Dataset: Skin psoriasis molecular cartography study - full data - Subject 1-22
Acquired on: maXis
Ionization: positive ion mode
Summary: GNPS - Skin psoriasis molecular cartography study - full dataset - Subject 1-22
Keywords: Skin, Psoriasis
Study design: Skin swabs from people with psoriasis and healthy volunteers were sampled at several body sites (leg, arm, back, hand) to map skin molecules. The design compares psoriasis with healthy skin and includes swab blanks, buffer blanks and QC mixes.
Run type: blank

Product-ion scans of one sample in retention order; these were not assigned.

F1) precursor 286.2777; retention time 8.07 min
85.0979 4538
89.0603 2836
127.1489 1985
145.1268 2552
168.1534 3473
229.2166 2269
243.2338 5247
245.1223 3191
286.2749 10000

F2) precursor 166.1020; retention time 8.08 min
124.0850 6018
125.0849 8233
125.1066 10000
151.0122 5135

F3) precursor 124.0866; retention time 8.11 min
98.0771 324
124.0871 10000

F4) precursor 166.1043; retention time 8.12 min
124.0843 10000
125.0760 3500

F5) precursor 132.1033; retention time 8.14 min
86.0956 6782
86.4518 622
132.1019 10000

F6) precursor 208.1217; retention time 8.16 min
124.0836 1944
148.0872 1437
150.0695 4282
165.1105 10000
166.1042 3185
168.0704 1099
168.0987 1634

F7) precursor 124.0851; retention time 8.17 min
123.0614 161
123.0922 354
124.0371 1129
124.0855 10000

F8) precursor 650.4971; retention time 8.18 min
99.0808 1583
108.0340 826
115.0758 930
157.1287 602
168.0330 878
179.1082 809
205.0541 723
211.1291 930
219.1280 723
263.1743 637
292.2198 1171
293.2263 671
309.1610 826
311.1468 688
323.1418 740
339.1588 826
349.2573 671
350.9287 809
381.2422 706
383.2153 671
393.2832 637
436.8241 1343
462.3604 3872
464.9370 585
489.3098 688
641.4440 912
648.4818 620
650.4893 10000

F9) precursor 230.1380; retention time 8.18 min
148.0865 2600
172.0445 1793
188.1203 2915
189.0611 2556
190.1037 1884
213.1394 2332
230.1409 10000

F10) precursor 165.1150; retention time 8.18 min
124.0872 10000
125.8393 487
148.0824 2700
165.1145 6304

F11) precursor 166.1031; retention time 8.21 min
124.0869 10000
125.0721 1481

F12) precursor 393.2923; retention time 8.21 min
113.1304 2267
114.1338 1466
149.0202 10000
167.0352 6489
176.0407 867
279.1629 1978
280.1579 1378
284.8783 622
368.1490 756
391.2804 1956
393.2973 4578
